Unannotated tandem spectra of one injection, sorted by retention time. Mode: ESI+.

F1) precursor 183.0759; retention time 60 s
74.9517 [5]
87.9454 [5]
97.9683 [51]
107.9491 [6]
113.9631 [44]
115.9802 [17]
127.0850 [10]
131.9723 [8]
141.9585 [80]
149.9888 [6]
155.0628 [5]
159.9674 [100]
160.9720 [7]
177.9767 [13]

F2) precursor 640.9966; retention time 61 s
158.0779 [82]
250.9704 [79]
351.9262 [73]
371.9582 [73]
405.1789 [76]
406.1842 [67]
413.0043 [67]
419.1463 [94]
499.0126 [100]
524.0209 [88]
530.2141 [70]
536.0439 [97]
580.1038 [82]
589.8710 [73]

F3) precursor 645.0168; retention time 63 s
209.1187 [39]
227.9946 [52]
331.1201 [39]
343.0989 [43]
368.1368 [52]
391.8825 [63]
451.8650 [39]
458.8433 [41]
508.9265 [39]
527.1370 [46]
530.7074 [39]
532.9712 [63]
602.0139 [57]
645.0193 [100]

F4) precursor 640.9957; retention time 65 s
183.9589 [29]
214.0283 [35]
318.9602 [27]
382.9249 [36]
405.1710 [27]
405.2004 [37]
414.1262 [27]
472.2783 [31]
525.7768 [31]
579.2791 [31]
597.9648 [27]
602.0278 [61]
634.0627 [48]
641.0027 [100]

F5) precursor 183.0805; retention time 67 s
97.9683 [94]
102.9478 [8]
113.9637 [82]
114.9667 [11]
131.9753 [41]
132.9563 [12]
141.9581 [89]
143.9682 [10]
148.9754 [9]
150.0627 [9]
157.0947 [9]
159.9702 [100]
160.0471 [11]
177.9709 [10]

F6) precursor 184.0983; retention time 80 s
97.9685 [21]
113.9643 [33]
115.9487 [5]
116.9751 [5]
117.9758 [4]
128.9386 [4]
131.9723 [18]
141.9582 [52]
142.9637 [5]
149.9816 [3]
159.9688 [100]
166.0769 [3]
174.9688 [4]
177.9808 [6]

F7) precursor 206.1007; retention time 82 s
115.0580 [8]
117.0606 [8]
118.0629 [8]
119.0653 [6]
132.0879 [8]
143.0715 [6]
144.0814 [18]
146.0601 [47]
178.9826 [8]
179.0150 [11]
187.9788 [6]
188.0690 [100]
189.0732 [23]
190.9971 [6]

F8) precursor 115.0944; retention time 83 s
90.9495 [100]
100.9443 [66]
108.9573 [81]

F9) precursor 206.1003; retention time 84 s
118.0630 [18]
130.0703 [3]
132.0798 [14]
142.0648 [5]
142.9704 [3]
144.0819 [7]
146.0364 [4]
146.0603 [41]
159.0923 [14]
170.0591 [4]
181.9462 [4]
187.0448 [5]
188.0707 [100]
189.0701 [11]

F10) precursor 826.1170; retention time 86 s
188.0694 [32]
189.0728 [17]
205.0984 [18]
226.9750 [8]
249.0275 [7]
252.9318 [7]
270.1125 [8]
327.9760 [13]
454.0623 [8]
599.8785 [8]
622.0260 [100]
623.0339 [8]
769.1212 [8]
798.0330 [7]

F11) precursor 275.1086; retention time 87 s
166.0456 [5]
171.1410 [4]
182.1280 [5]
211.1000 [3]
217.8576 [4]
231.0752 [5]
235.1644 [4]
244.1169 [3]
248.8833 [4]
252.0019 [5]
259.1124 [8]
273.1465 [4]
275.1088 [100]

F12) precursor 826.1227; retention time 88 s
132.0788 [6]
159.0933 [10]
188.0710 [11]
189.0722 [19]
205.1011 [29]
206.9646 [6]
299.0737 [8]
306.9163 [8]
420.9952 [7]
478.9792 [8]
577.4829 [8]
622.0314 [100]
623.0475 [27]
644.0085 [8]

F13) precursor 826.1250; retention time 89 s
119.0708 [6]
159.0971 [6]
188.0682 [10]
205.0897 [19]
249.9031 [7]
274.9257 [6]
439.0189 [6]
475.9929 [12]
476.0329 [6]
622.0305 [100]
623.0317 [13]
629.9815 [7]
784.9717 [6]
807.1987 [6]

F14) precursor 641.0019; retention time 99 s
237.0084 [30]
237.0700 [34]
310.9228 [32]
330.1057 [26]
375.9674 [33]
435.9888 [29]
472.5353 [31]
486.3999 [45]
490.2198 [30]
513.0919 [41]
590.3515 [34]
601.9987 [29]
622.0515 [53]
641.0004 [100]

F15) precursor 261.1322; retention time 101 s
86.0951 [4]
110.0751 [2]
117.9942 [2]
132.1009 [27]
141.0549 [2]
142.0556 [4]
156.1168 [2]
184.9506 [3]
213.0304 [2]
243.1336 [2]
244.1204 [6]
245.0763 [2]
250.1705 [3]
261.1300 [100]

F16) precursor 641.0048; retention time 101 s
198.0893 [46]
234.0014 [43]
342.1910 [37]
371.9612 [38]
407.5002 [34]
415.9774 [32]
425.1463 [35]
434.9803 [35]
436.2902 [34]
442.1211 [40]
520.0043 [43]
528.8452 [69]
602.0252 [55]
641.0108 [100]

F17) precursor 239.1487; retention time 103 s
89.0596 [84]
113.9641 [6]
123.1149 [7]
133.0865 [59]
135.9693 [4]
136.1125 [5]
144.9575 [6]
174.0571 [6]
174.9844 [5]
177.1143 [15]
195.1237 [6]
196.9000 [5]
222.0815 [9]
239.1499 [100]

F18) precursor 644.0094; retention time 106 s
246.9271 [9]
289.0766 [11]
333.0228 [10]
365.1074 [9]
404.3064 [9]
462.8999 [10]
494.3981 [10]
536.9728 [9]
567.0502 [9]
571.9833 [10]
624.0220 [11]
640.9583 [11]
641.0047 [20]
644.0073 [100]

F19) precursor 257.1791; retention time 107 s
89.0600 [26]
91.0639 [1]
133.0869 [12]
134.0858 [3]
151.0996 [2]
153.1010 [2]
177.1129 [7]
193.0491 [1]
195.1244 [4]
221.1388 [2]
238.1214 [1]
239.1477 [100]
240.1040 [1]
240.1523 [12]

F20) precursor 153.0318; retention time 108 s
98.0124 [18]
111.0430 [11]
118.9414 [11]
120.0235 [14]
133.0311 [66]
134.0318 [11]
135.1034 [9]
142.0361 [13]
150.9686 [8]
153.0329 [100]

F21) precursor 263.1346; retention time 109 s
103.0425 [2]
123.0645 [2]
127.0391 [2]
177.0369 [2]
190.0058 [2]
190.9947 [2]
194.0732 [2]
207.0729 [2]
217.1257 [2]
238.9530 [3]
244.1123 [2]
261.0645 [3]
261.1315 [100]
263.1331 [30]

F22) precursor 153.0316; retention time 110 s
91.0200 [12]
97.0266 [12]
101.9394 [8]
107.0162 [13]
110.0582 [11]
111.0172 [10]
111.9683 [13]
120.0246 [40]
124.0258 [21]
133.0350 [100]
142.0384 [52]
144.9803 [9]
150.9899 [14]
153.0315 [14]

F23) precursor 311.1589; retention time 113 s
83.0834 [13]
110.0633 [14]
161.0870 [10]
195.0906 [12]
218.9145 [9]
221.1141 [11]
241.0670 [9]
258.0128 [9]
263.0222 [9]
288.0162 [14]
292.0947 [9]
295.1096 [12]
307.0333 [12]
311.1624 [100]

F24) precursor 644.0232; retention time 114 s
123.9665 [72]
256.1080 [90]
269.9398 [72]
299.0790 [67]
345.0391 [87]
357.1418 [77]
460.9736 [62]
498.4257 [79]
519.9985 [64]
537.9697 [62]
586.2758 [67]
595.9845 [62]
602.0010 [100]
641.0246 [77]

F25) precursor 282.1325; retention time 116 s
84.0798 [39]
101.0583 [47]
103.0370 [55]
118.0845 [99]
147.0838 [49]
161.0921 [40]
165.0537 [100]
173.0431 [46]
179.0321 [37]
183.1131 [94]
206.0608 [39]
221.1009 [74]
254.9479 [46]
267.1031 [49]

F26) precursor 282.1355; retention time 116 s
101.0561 [31]
118.0836 [93]
165.0537 [42]
178.0913 [19]
179.0877 [15]
180.0683 [23]
183.1088 [17]
217.0522 [16]
219.0695 [17]
221.1034 [22]
237.0887 [16]
263.0407 [18]
280.1519 [17]
282.1378 [100]

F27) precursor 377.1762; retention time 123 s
83.0489 [8]
135.0849 [9]
149.0099 [9]
214.0239 [8]
225.0832 [10]
252.0380 [10]
282.0588 [8]
293.0688 [9]
324.1439 [8]
355.2006 [8]
356.1133 [12]
370.1430 [10]
375.1604 [11]
377.1778 [100]

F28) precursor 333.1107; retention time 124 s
127.0339 [35]
128.0788 [58]
147.0611 [35]
186.1077 [48]
189.0013 [47]
189.0996 [33]
211.9992 [41]
213.0513 [41]
231.0828 [100]
256.1205 [34]
313.2463 [34]
317.1217 [90]
331.1313 [47]
331.2072 [81]

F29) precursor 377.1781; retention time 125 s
84.0812 [8]
99.1220 [8]
113.0769 [7]
130.0818 [8]
136.0065 [8]
167.1472 [12]
242.0775 [7]
243.1257 [9]
258.0711 [7]
265.0805 [9]
331.1342 [8]
354.0445 [8]
356.9873 [9]
377.1754 [100]

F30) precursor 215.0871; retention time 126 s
123.0825 [13]
131.9267 [8]
136.0322 [8]
137.0913 [5]
144.0080 [4]
144.0734 [6]
149.9412 [4]
163.0401 [9]
170.1194 [8]
172.9593 [12]
183.0705 [8]
191.9998 [6]
204.0953 [9]
215.0894 [100]

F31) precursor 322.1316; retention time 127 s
125.0570 [7]
151.0183 [7]
163.0585 [7]
172.0999 [8]
203.0859 [9]
225.0657 [11]
278.1817 [7]
294.9930 [8]
302.1651 [7]
303.1367 [10]
304.1292 [10]
314.1250 [8]
320.1399 [100]
322.1272 [14]

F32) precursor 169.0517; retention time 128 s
112.0746 [8]
117.0493 [6]
125.0946 [9]
126.0458 [6]
126.9718 [16]
128.0435 [9]
132.9566 [6]
139.0532 [17]
147.0388 [63]
148.0549 [8]
158.9805 [15]
160.9866 [8]
169.0507 [100]

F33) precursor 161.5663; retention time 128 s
100.0289 [17]
100.9870 [21]
107.9801 [10]
113.0342 [17]
113.9680 [13]
120.0219 [12]
122.0422 [11]
126.0424 [19]
126.1129 [7]
135.0487 [11]
136.9512 [8]
139.0511 [100]
146.0168 [9]
148.0556 [31]

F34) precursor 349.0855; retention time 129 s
143.0033 [3]
157.0175 [3]
177.0399 [3]
178.9995 [3]
195.0574 [6]
203.0635 [2]
207.0530 [3]
221.0696 [17]
247.0909 [3]
265.0931 [3]
291.0770 [8]
292.0871 [3]
347.1514 [3]
349.0849 [100]

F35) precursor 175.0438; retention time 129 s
98.0116 [2]
113.0363 [2]
116.0234 [1]
126.0435 [6]
133.0336 [5]
133.9973 [1]
142.0388 [1]
146.0420 [16]
146.1512 [1]
147.0398 [1]
155.0460 [29]
157.0643 [2]
168.9982 [1]
175.0439 [100]

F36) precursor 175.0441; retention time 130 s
97.0027 [1]
103.0369 [2]
107.0186 [2]
111.0213 [1]
120.0264 [1]
126.0457 [5]
129.0322 [2]
133.0163 [1]
133.0359 [7]
142.0373 [2]
146.0401 [21]
155.0457 [22]
161.0501 [1]
175.0433 [100]

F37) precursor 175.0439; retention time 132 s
114.0371 [1]
114.9693 [2]
120.0264 [1]
126.0447 [7]
131.9749 [3]
132.9802 [2]
133.0345 [6]
142.0359 [3]
146.0415 [12]
147.0422 [2]
155.0473 [18]
163.0285 [2]
169.0648 [1]
175.0436 [100]

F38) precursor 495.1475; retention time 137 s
103.0440 [8]
140.0672 [7]
158.1112 [10]
176.1129 [7]
202.0488 [7]
213.0016 [7]
241.0416 [7]
288.1368 [8]
346.0057 [8]
375.1977 [15]
389.0994 [8]
478.1045 [7]
493.1634 [7]
495.1502 [100]

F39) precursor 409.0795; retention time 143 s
179.0007 [8]
193.0169 [6]
205.0139 [16]
222.0177 [6]
249.0410 [15]
263.0553 [11]
293.0673 [10]
306.0375 [10]
307.0816 [7]
351.0718 [36]
352.0784 [6]
364.0799 [8]
391.1953 [7]
409.0783 [100]

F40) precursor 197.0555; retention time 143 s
119.0022 [1]
126.0430 [7]
131.8345 [1]
133.0177 [3]
133.0336 [4]
139.0530 [7]
146.0421 [5]
155.0462 [12]
159.0453 [1]
168.0542 [32]
169.0597 [2]
184.0506 [1]
185.0486 [1]
197.0569 [100]

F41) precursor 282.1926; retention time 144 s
79.0553 [11]
89.0605 [25]
96.0452 [6]
121.0864 [6]
133.0929 [10]
165.0663 [9]
177.1082 [29]
193.0467 [6]
197.0540 [8]
208.0329 [7]
220.1330 [7]
237.1439 [9]
265.1640 [10]
282.1884 [100]

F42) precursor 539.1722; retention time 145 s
168.1003 [11]
243.0424 [13]
253.0681 [11]
254.0534 [15]
254.1198 [11]
283.1357 [11]
363.1168 [16]
410.9797 [11]
411.2080 [14]
441.2440 [12]
528.5314 [14]
536.2066 [21]
537.1567 [24]
539.1692 [100]

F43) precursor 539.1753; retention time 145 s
103.0386 [4]
136.0738 [5]
208.0659 [5]
211.0126 [4]
239.0886 [5]
250.0860 [5]
258.8261 [4]
266.8692 [5]
365.8683 [5]
419.2197 [13]
421.1241 [5]
439.2370 [9]
522.1431 [5]
539.1735 [100]

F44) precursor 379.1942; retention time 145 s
319.1364 [14]
320.1412 [4]
377.1416 [100]
379.1942 [4]

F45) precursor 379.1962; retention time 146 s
134.0574 [2]
236.1436 [1]
261.1349 [2]
295.9769 [2]
305.0085 [2]
307.1133 [1]
319.1371 [22]
320.1420 [3]
333.1051 [1]
336.1753 [1]
347.1676 [1]
347.3549 [1]
377.1399 [100]
379.1942 [8]

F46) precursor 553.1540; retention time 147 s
101.9137 [10]
111.0787 [7]
155.0771 [7]
167.0659 [7]
249.1719 [7]
259.0718 [10]
271.0321 [19]
281.1268 [12]
388.2318 [7]
473.1945 [100]
474.1998 [22]
475.2312 [7]
550.2066 [11]
553.1561 [35]

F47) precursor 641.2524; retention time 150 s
89.0589 [20]
133.0846 [23]
134.0930 [3]
156.0102 [11]
177.1110 [11]
178.1148 [3]
221.1340 [3]
239.1462 [2]
271.0298 [16]
283.1743 [3]
371.1653 [4]
371.2272 [100]
372.2315 [19]
373.2370 [3]

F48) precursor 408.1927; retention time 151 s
349.1840 [56]
350.1876 [13]
408.1920 [100]

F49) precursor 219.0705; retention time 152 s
126.0433 [6]
139.0522 [14]
146.0415 [12]
148.0572 [3]
155.0468 [6]
159.0493 [4]
161.0652 [17]
168.0535 [19]
177.0584 [3]
181.0630 [5]
190.0681 [28]
195.0550 [3]
196.0656 [3]
219.0699 [100]

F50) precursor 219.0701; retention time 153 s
120.0270 [2]
126.0429 [3]
139.0510 [8]
140.0554 [2]
146.0423 [6]
148.0563 [4]
155.0468 [7]
161.0644 [13]
168.0553 [25]
181.0584 [6]
189.0421 [2]
190.0661 [33]
207.0535 [3]
219.0704 [100]

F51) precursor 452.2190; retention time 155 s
131.0645 [3]
190.1026 [3]
194.1153 [4]
211.1053 [3]
219.0294 [4]
225.1259 [3]
311.9395 [3]
349.1801 [7]
363.1597 [7]
402.1577 [3]
407.1765 [3]
411.0864 [3]
450.2268 [6]
452.2170 [100]

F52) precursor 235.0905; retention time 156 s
89.0616 [5]
116.9646 [5]
137.0279 [3]
138.0316 [4]
147.0365 [27]
160.0460 [25]
160.9887 [6]
174.0721 [4]
179.0040 [11]
182.0597 [15]
204.0695 [12]
205.0133 [11]
213.0726 [4]
235.0904 [100]

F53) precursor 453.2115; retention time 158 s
393.2086 [11]
394.2144 [2]
451.2147 [100]
453.2127 [10]

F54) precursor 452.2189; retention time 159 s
393.2092 [52]
394.2124 [8]
452.2190 [100]

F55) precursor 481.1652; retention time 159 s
159.0327 [2]
189.0462 [2]
207.0535 [2]
221.0680 [2]
231.0531 [1]
233.0689 [2]
251.0805 [4]
277.0984 [2]
321.1206 [2]
335.1387 [1]
423.1563 [11]
424.1620 [2]
437.1732 [2]
481.1631 [100]

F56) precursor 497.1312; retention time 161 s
179.0018 [5]
205.0123 [5]
222.0200 [6]
249.0419 [15]
351.0709 [4]
351.1111 [4]
381.1233 [9]
394.0934 [5]
395.0974 [5]
395.1406 [9]
439.1253 [16]
495.1307 [5]
495.2404 [15]
497.1314 [100]

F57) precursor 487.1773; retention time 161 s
103.0390 [4]
295.1585 [4]
423.2292 [17]
424.2311 [6]
429.1691 [20]
430.1712 [5]
443.2076 [5]
455.2462 [5]
467.1739 [10]
467.2187 [7]
468.2212 [4]
473.2603 [4]
485.2273 [9]
487.1767 [100]

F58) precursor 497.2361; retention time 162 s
319.1342 [1]
363.1537 [2]
407.1828 [1]
451.2118 [2]
495.1530 [2]
495.2407 [92]
497.2373 [100]

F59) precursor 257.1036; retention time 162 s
116.9630 [4]
138.0333 [12]
146.0405 [9]
147.0370 [39]
160.0449 [15]
160.9915 [3]
179.0007 [4]
182.0593 [6]
204.0724 [12]
205.0169 [13]
213.0742 [3]
235.0886 [10]
249.0422 [6]
257.1037 [100]

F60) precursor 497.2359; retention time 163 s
319.1454 [1]
407.1863 [2]
437.2331 [5]
438.2393 [1]
495.2405 [100]
497.2369 [39]

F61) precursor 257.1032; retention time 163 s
116.9619 [13]
147.0374 [54]
156.0452 [10]
160.0474 [47]
179.0001 [10]
182.0582 [31]
196.0829 [10]
204.0728 [31]
205.0126 [23]
223.0257 [15]
226.0882 [10]
235.0911 [22]
249.0385 [16]
257.1042 [100]

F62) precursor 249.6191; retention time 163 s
161.0633 [12]
163.0290 [20]
174.0719 [9]
183.0773 [24]
189.0417 [15]
190.0459 [8]
196.0841 [9]
205.0911 [13]
207.0535 [42]
218.0946 [8]
225.0710 [8]
227.0659 [7]
227.1056 [100]
233.0665 [10]

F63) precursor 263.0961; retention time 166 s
146.0403 [9]
155.0458 [6]
161.0641 [7]
168.0529 [15]
177.0556 [5]
181.0616 [10]
183.0766 [10]
190.0674 [7]
203.0744 [13]
212.0804 [12]
225.0896 [8]
234.0938 [10]
240.0931 [6]
263.0964 [100]

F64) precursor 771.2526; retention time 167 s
89.0605 [4]
103.0381 [33]
147.0641 [7]
156.0107 [12]
191.0886 [8]
235.1203 [6]
279.1413 [5]
285.0215 [20]
287.0222 [4]
323.1610 [4]
441.2388 [9]
487.2391 [100]
488.2410 [15]
489.2436 [8]

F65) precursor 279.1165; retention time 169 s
89.0602 [18]
120.0791 [12]
138.0323 [17]
146.0404 [11]
147.0376 [47]
160.0469 [32]
178.9998 [13]
182.0579 [46]
204.0727 [27]
205.0152 [22]
226.0819 [13]
249.0435 [17]
257.1020 [13]
279.1167 [100]

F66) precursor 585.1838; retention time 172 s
205.0148 [6]
222.0208 [3]
249.0427 [11]
293.0640 [3]
307.0522 [5]
337.0901 [3]
395.0999 [3]
469.1717 [6]
482.1484 [8]
483.1486 [5]
527.1828 [9]
583.1948 [6]
583.2943 [50]
585.1828 [100]

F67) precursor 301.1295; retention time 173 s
89.0601 [12]
116.9639 [8]
138.0360 [21]
147.0378 [37]
160.0444 [32]
179.0006 [12]
182.0571 [26]
204.0721 [28]
205.0170 [27]
226.0838 [8]
235.0918 [9]
257.1051 [9]
293.0643 [8]
301.1305 [100]

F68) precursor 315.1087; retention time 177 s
103.0379 [57]
140.0289 [81]
145.0217 [47]
154.0281 [100]
163.0287 [28]
176.0359 [30]
189.0463 [59]
190.0497 [27]
211.0611 [68]
233.0730 [72]
249.0411 [32]
277.0988 [33]
292.1035 [48]
315.1095 [67]

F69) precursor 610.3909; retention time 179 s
87.0430 [2]
89.0595 [25]
90.0626 [2]
133.0851 [26]
175.0954 [2]
177.1115 [11]
221.1397 [3]
265.1635 [2]
591.3577 [49]
592.3613 [12]
593.3636 [3]
607.3427 [1]
608.3851 [100]
610.3908 [8]

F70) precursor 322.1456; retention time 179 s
103.0377 [5]
147.0363 [10]
163.0288 [5]
164.0692 [5]
174.0728 [5]
181.0612 [6]
182.0801 [4]
205.0199 [8]
216.1438 [5]
249.0395 [5]
249.1223 [4]
271.1284 [17]
277.0909 [9]
322.1464 [100]

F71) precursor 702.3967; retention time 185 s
701.2984 [12]
701.3935 [100]
702.3015 [4]
702.3978 [33]

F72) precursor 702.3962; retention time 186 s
701.2984 [11]
701.3933 [100]
702.3039 [4]
702.3967 [34]

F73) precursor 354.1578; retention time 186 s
89.0596 [2]
103.0395 [2]
133.0870 [3]
163.0788 [1]
167.0951 [1]
168.0507 [1]
168.1017 [1]
173.0791 [1]
177.1120 [1]
233.7599 [1]
235.1178 [1]
352.1427 [1]
352.6551 [1]
354.1583 [100]

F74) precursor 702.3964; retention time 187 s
698.4432 [2]
699.4492 [2]
700.3032 [2]
702.3959 [100]

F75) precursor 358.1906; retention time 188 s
77.0602 [16]
89.0600 [100]
103.0403 [44]
124.0816 [14]
133.0853 [57]
140.0290 [13]
144.0784 [36]
163.0317 [14]
177.1112 [30]
188.1007 [21]
210.1167 [28]
217.1029 [14]
235.1206 [24]
351.2043 [16]

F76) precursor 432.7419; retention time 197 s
89.0586 [100]
103.0394 [74]
103.0747 [20]
133.0857 [85]
144.0769 [21]
163.0976 [19]
166.0895 [26]
177.1125 [58]
188.1010 [27]
210.1175 [24]
217.1059 [21]
221.1389 [24]
239.1176 [25]
424.2300 [33]

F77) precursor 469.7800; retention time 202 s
89.0599 [100]
103.0395 [19]
133.0849 [98]
166.0907 [34]
177.1123 [58]
188.1038 [41]
210.1135 [24]
221.1371 [22]
232.1312 [16]
254.1416 [18]
299.1107 [14]
450.2753 [22]
458.7925 [14]
461.2676 [55]

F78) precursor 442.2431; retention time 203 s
87.0424 [20]
89.0578 [16]
103.0382 [100]
103.0741 [14]
117.0867 [10]
124.0805 [14]
131.0691 [10]
133.0848 [46]
147.0656 [15]
162.0885 [11]
168.1061 [11]
177.1097 [14]
184.1032 [15]
228.1295 [17]

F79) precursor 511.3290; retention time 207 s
89.0595 [32]
103.0376 [15]
133.0851 [26]
177.1108 [12]
221.1390 [7]
254.1455 [7]
277.1040 [8]
494.3024 [8]
502.8158 [9]
505.2910 [8]
508.2502 [100]
508.7516 [75]
509.2563 [28]
509.7617 [7]

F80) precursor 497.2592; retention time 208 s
87.0450 [21]
89.0598 [38]
103.0374 [100]
124.0817 [8]
133.0849 [31]
163.0921 [10]
173.0799 [18]
177.1130 [32]
195.0913 [8]
205.1230 [8]
217.1074 [22]
239.1169 [12]
495.2432 [12]
497.2618 [9]

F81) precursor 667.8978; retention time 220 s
89.0585 [65]
133.0852 [53]
166.0889 [19]
177.1126 [36]
221.1396 [14]
232.1319 [12]
265.1660 [14]
656.9028 [25]
657.4108 [20]
659.3896 [36]
659.8950 [36]
665.4272 [40]
665.9261 [30]
667.8981 [100]

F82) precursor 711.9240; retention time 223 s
87.0448 [12]
89.0580 [28]
133.0853 [43]
144.0785 [11]
177.1125 [9]
221.1345 [8]
700.9382 [19]
701.9377 [8]
703.4136 [18]
703.9131 [21]
704.4139 [11]
709.4522 [33]
709.9476 [39]
711.9269 [100]

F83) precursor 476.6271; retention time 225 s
80.0535 [29]
87.0425 [12]
89.0594 [100]
102.0687 [24]
103.0379 [9]
111.0731 [7]
124.0794 [17]
133.0853 [94]
144.0747 [8]
155.0981 [30]
175.0963 [11]
177.1120 [31]
199.1247 [21]
221.1387 [13]

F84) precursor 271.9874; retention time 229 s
95.0343 [2]
107.0854 [2]
117.0545 [2]
133.9533 [1]
137.0229 [100]
138.0281 [9]
157.0365 [2]
161.9501 [7]
163.9502 [4]
175.0505 [2]
201.0411 [3]
248.1285 [2]
249.1196 [2]
271.9875 [41]

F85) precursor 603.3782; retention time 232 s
89.0589 [10]
133.0850 [11]
177.1121 [6]
197.1189 [4]
215.1274 [100]
216.1324 [12]
259.1537 [17]
303.1822 [10]
347.2076 [5]
567.3361 [12]
568.3380 [6]
585.3519 [21]
586.3545 [9]
603.3789 [18]

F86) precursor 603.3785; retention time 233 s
89.0586 [12]
133.0835 [18]
197.1163 [7]
215.1275 [100]
216.1305 [12]
241.1461 [9]
259.1528 [13]
303.1821 [8]
567.3391 [18]
568.3457 [10]
585.3444 [35]
601.3298 [19]
601.6699 [13]
603.3745 [26]

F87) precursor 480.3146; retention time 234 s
89.0594 [3]
271.1467 [2]
291.8293 [2]
345.1969 [3]
359.1586 [6]
382.3464 [56]
383.3486 [19]
384.3554 [5]
400.3533 [12]
401.3646 [5]
445.2531 [2]
464.2889 [2]
478.2824 [2]
480.3134 [100]

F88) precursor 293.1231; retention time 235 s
83.0482 [20]
85.0282 [94]
111.0444 [31]
129.0536 [97]
147.0641 [100]
153.0542 [40]
157.0482 [12]
171.0654 [33]
201.0762 [25]
213.0757 [12]
239.0918 [49]
257.1008 [25]
275.1124 [42]
293.1204 [52]

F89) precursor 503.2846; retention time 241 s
80.0543 [13]
89.0591 [34]
90.0601 [6]
102.0669 [9]
124.0808 [10]
133.0844 [28]
146.0910 [8]
155.0996 [7]
177.1121 [20]
221.1369 [6]
232.1277 [12]
345.1449 [12]
346.1441 [6]
503.2801 [100]

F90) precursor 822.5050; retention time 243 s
89.0581 [8]
117.0938 [8]
133.0817 [18]
177.1133 [21]
215.1275 [100]
217.1337 [9]
259.1523 [22]
303.1752 [9]
304.1819 [10]
347.2117 [10]
765.3404 [9]
805.4792 [8]
806.4950 [11]
822.5089 [100]

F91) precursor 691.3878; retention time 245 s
85.0281 [1]
129.0537 [1]
169.0462 [2]
187.0567 [1]
211.1306 [13]
212.1323 [1]
357.1882 [100]
358.1917 [18]
359.1953 [3]

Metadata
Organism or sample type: Homo sapiens
Acquired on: maXis
Study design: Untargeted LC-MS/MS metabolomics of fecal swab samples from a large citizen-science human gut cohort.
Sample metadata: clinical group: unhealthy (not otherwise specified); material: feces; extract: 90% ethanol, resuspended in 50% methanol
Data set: AmericanGut3K dataset
Keywords: Fecal
Accession: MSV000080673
